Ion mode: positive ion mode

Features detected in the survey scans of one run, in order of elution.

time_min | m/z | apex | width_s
5.43 | 775.240 | 8.1e0 | 4
5.43 | 117.937 | 6.4e0 | 9
5.43 | 125.987 | 5.2e0 | 3
5.43 | 100.011 | 5.1e0 | 6
5.44 | 100.509 | 1.3e1 | 8
5.45 | 110.018 | 2.1e1 | 12
5.47 | 201.012 | 2.4e1 | 13
5.47 | 492.120 | 5.1e0 | 6
5.48 | 113.016 | 7.8e0 | 6
5.49 | 117.971 | 8.9e0 | 3
5.49 | 258.894 | 6.0e0 | 6
5.50 | 102.016 | 9.1e0 | 7
5.51 | 331.085 | 2.4e1 | 4
5.52 | 755.270 | 2.6e1 | 4
5.52 | 156.975 | 1.1e1 | 4
5.53 | 759.205 | 2.2e1 | 3
5.55 | 177.062 | 9.7e0 | 5
5.57 | 111.521 | 9.1e0 | 8
5.58 | 595.297 | 2.1e1 | 3
5.58 | 271.190 | 1.4e1 | 3
5.59 | 100.509 | 1.8e1 | 5
5.59 | 130.013 | 8.2e0 | 4
5.60 | 142.967 | 1.2e1 | 4
5.61 | 155.002 | 4.5e1 | 5
5.61 | 102.035 | 7.1e0 | 3
5.63 | 112.958 | 7.1e0 | 7
5.63 | 112.521 | 5.1e0 | 6
5.66 | 139.991 | 8.6e0 | 7
5.67 | 112.017 | 2.5e1 | 15
5.67 | 130.968 | 3.9e1 | 4
5.67 | 115.962 | 1.4e1 | 4
5.67 | 143.967 | 9.1e0 | 6
5.67 | 184.974 | 5.8e0 | 4
5.70 | 102.093 | 2.5e1 | 26
5.70 | 172.003 | 7.5e0 | 5
5.71 | 186.960 | 2.5e1 | 3
5.72 | 201.008 | 2.0e1 | 10
5.72 | 110.018 | 2.0e1 | 8
5.72 | 493.145 | 1.7e1 | 5
5.72 | 579.146 | 1.7e1 | 4
5.72 | 145.938 | 1.2e1 | 6
5.72 | 117.960 | 7.1e0 | 4
5.74 | 130.969 | 4.3e1 | 3
5.74 | 771.218 | 2.7e1 | 3
5.77 | 213.150 | 3.1e1 | 4
5.78 | 413.037 | 2.0e1 | 4
5.78 | 114.971 | 1.0e1 | 7
5.78 | 130.014 | 7.1e0 | 9
5.79 | 159.969 | 1.5e1 | 4
5.79 | 111.525 | 8.1e0 | 6
5.80 | 579.136 | 4.5e1 | 4
5.80 | 309.228 | 8.1e0 | 3
5.81 | 130.971 | 3.9e1 | 5
5.82 | 169.976 | 1.5e1 | 9
5.82 | 158.010 | 1.4e1 | 5
5.83 | 236.171 | 6.1e0 | 6
5.83 | 433.230 | 5.1e0 | 4
5.84 | 128.954 | 4.6e1 | 64
5.84 | 186.960 | 2.7e1 | 5
5.84 | 158.002 | 1.6e1 | 7
5.86 | 182.985 | 2.2e1 | 6
5.86 | 110.018 | 1.5e1 | 3
5.86 | 102.014 | 8.7e0 | 4
5.87 | 130.968 | 3.8e1 | 5
5.87 | 201.014 | 1.8e1 | 9
5.87 | 185.986 | 1.6e1 | 7
5.88 | 111.517 | 7.1e0 | 4
5.89 | 139.040 | 2.5e1 | 5
5.89 | 982.850 | 1.0e1 | 3
5.90 | 143.965 | 7.1e0 | 4
5.91 | 159.973 | 9.3e0 | 3
5.92 | 1469.824 | 7.2e0 | 5
5.93 | 358.145 | 2.3e1 | 3
5.94 | 114.075 | 5.1e0 | 5
5.95 | 112.972 | 1.0e1 | 4
5.95 | 1143.340 | 6.1e0 | 3
6.00 | 143.963 | 9.1e0 | 3
6.00 | 113.017 | 5.1e0 | 3
6.01 | 201.009 | 2.4e1 | 5
6.01 | 145.928 | 1.1e1 | 5
6.02 | 112.017 | 2.6e1 | 18
6.02 | 700.193 | 2.4e1 | 4
6.02 | 158.005 | 2.4e1 | 3
6.05 | 114.973 | 1.4e1 | 14
6.06 | 155.003 | 4.1e1 | 27
6.06 | 156.977 | 7.1e0 | 3
6.06 | 112.523 | 6.5e0 | 3
6.07 | 185.983 | 1.6e1 | 5
6.07 | 776.210 | 6.0e0 | 3
6.08 | 115.966 | 1.8e1 | 18
6.08 | 182.991 | 1.7e1 | 5
6.08 | 241.880 | 1.0e1 | 6
6.09 | 171.996 | 9.1e0 | 4
6.09 | 303.893 | 8.1e0 | 5
6.10 | 331.078 | 2.1e1 | 3
6.10 | 169.982 | 1.1e1 | 5
6.10 | 117.938 | 6.9e0 | 3
6.11 | 158.002 | 2.1e1 | 7
6.12 | 100.010 | 7.1e0 | 6
6.13 | 112.964 | 1.3e1 | 6
6.14 | 186.963 | 3.9e1 | 6
6.14 | 690.216 | 2.2e1 | 4
6.14 | 111.982 | 2.0e1 | 9
6.15 | 100.506 | 1.1e1 | 5
6.15 | 112.517 | 7.3e0 | 7
6.16 | 159.964 | 9.6e0 | 4
6.16 | 111.520 | 7.1e0 | 8
6.17 | 182.986 | 2.1e1 | 5
6.19 | 130.969 | 4.5e1 | 39
6.20 | 149.951 | 1.1e1 | 6
6.20 | 117.957 | 1.0e1 | 3
6.21 | 158.007 | 2.3e1 | 5
6.22 | 159.969 | 9.5e0 | 5
6.22 | 557.169 | 2.5e1 | 4
6.23 | 139.991 | 1.6e1 | 3
6.24 | 171.994 | 9.1e0 | 5
6.24 | 177.046 | 8.1e0 | 2
6.25 | 115.077 | 1.0e1 | 4
6.27 | 142.963 | 1.2e1 | 8
6.27 | 689.201 | 3.1e1 | 5
6.28 | 102.093 | 2.1e1 | 11
6.28 | 114.970 | 1.3e1 | 7
6.28 | 1461.443 | 6.1e0 | 3
6.29 | 102.012 | 9.1e0 | 4
6.30 | 113.016 | 7.8e0 | 5
6.31 | 156.977 | 1.2e1 | 3
6.32 | 130.008 | 1.2e1 | 3
6.32 | 179.152 | 1.2e1 | 3
6.33 | 117.962 | 9.1e0 | 6
6.33 | 201.011 | 2.5e1 | 14
6.33 | 182.982 | 2.3e1 | 12
6.34 | 112.016 | 3.2e1 | 9
6.34 | 102.019 | 1.0e1 | 4
6.34 | 159.964 | 8.6e0 | 5
6.35 | 669.201 | 2.2e1 | 4
6.38 | 186.960 | 3.1e1 | 5
6.38 | 100.014 | 5.1e0 | 6
6.39 | 155.001 | 3.3e1 | 8
6.40 | 873.190 | 4.6e1 | 5
6.41 | 802.230 | 1.8e1 | 4
6.41 | 126.960 | 5.1e0 | 8
6.42 | 159.969 | 1.1e1 | 6
6.42 | 171.989 | 7.8e0 | 3
6.44 | 112.519 | 9.1e0 | 13
6.46 | 201.011 | 2.6e1 | 4
6.46 | 149.958 | 6.1e0 | 4
6.47 | 158.005 | 2.2e1 | 16
6.47 | 111.519 | 1.4e1 | 7
6.47 | 149.952 | 7.1e0 | 5
6.49 | 111.982 | 1.8e1 | 7
6.49 | 139.992 | 1.3e1 | 3
6.49 | 143.966 | 1.2e1 | 10
6.49 | 117.960 | 1.2e1 | 4
6.49 | 405.122 | 1.0e1 | 4
6.53 | 201.015 | 2.5e1 | 7
6.57 | 186.961 | 4.2e1 | 6
6.57 | 158.008 | 1.4e1 | 7
6.58 | 158.004 | 1.7e1 | 5
6.58 | 142.963 | 1.0e1 | 9
6.58 | 113.021 | 5.1e0 | 5
6.60 | 185.988 | 1.8e1 | 5
6.60 | 567.328 | 1.1e1 | 4
6.60 | 126.956 | 8.1e0 | 4
6.60 | 117.959 | 8.1e0 | 7
6.60 | 130.009 | 1.3e1 | 4
6.62 | 155.003 | 4.1e1 | 25
6.64 | 549.304 | 2.5e1 | 4
6.64 | 201.007 | 2.4e1 | 8
6.64 | 111.520 | 1.0e1 | 4
6.65 | 301.244 | 1.0e1 | 4
6.65 | 149.955 | 5.1e0 | 3
6.66 | 113.012 | 5.1e0 | 5
6.66 | 110.022 | 2.1e1 | 4
6.66 | 156.974 | 1.2e1 | 6
6.68 | 171.993 | 8.1e0 | 3
6.69 | 186.960 | 3.9e1 | 7
6.70 | 128.955 | 4.7e1 | 14
6.70 | 125.968 | 7.7e0 | 4
6.71 | 169.981 | 1.7e1 | 6
6.71 | 143.961 | 8.1e0 | 4
6.71 | 149.947 | 5.1e0 | 6
6.73 | 117.973 | 5.3e0 | 3
6.74 | 201.011 | 2.6e1 | 13
6.74 | 158.006 | 1.8e1 | 4
6.75 | 156.968 | 1.1e1 | 6
6.76 | 182.987 | 2.7e1 | 10
6.77 | 114.972 | 1.3e1 | 5
6.77 | 285.175 | 1.2e1 | 5
6.77 | 112.518 | 6.9e0 | 9
6.78 | 102.092 | 2.2e1 | 30
6.79 | 100.509 | 2.1e1 | 42
6.79 | 102.014 | 1.0e1 | 5
6.79 | 165.991 | 5.1e0 | 3
6.80 | 159.966 | 1.5e1 | 9
6.82 | 112.961 | 1.3e1 | 10
6.82 | 236.938 | 8.1e0 | 3
6.83 | 115.969 | 2.2e1 | 12
6.84 | 182.987 | 2.3e1 | 4
6.84 | 111.986 | 1.7e1 | 9
6.85 | 186.965 | 3.5e1 | 6
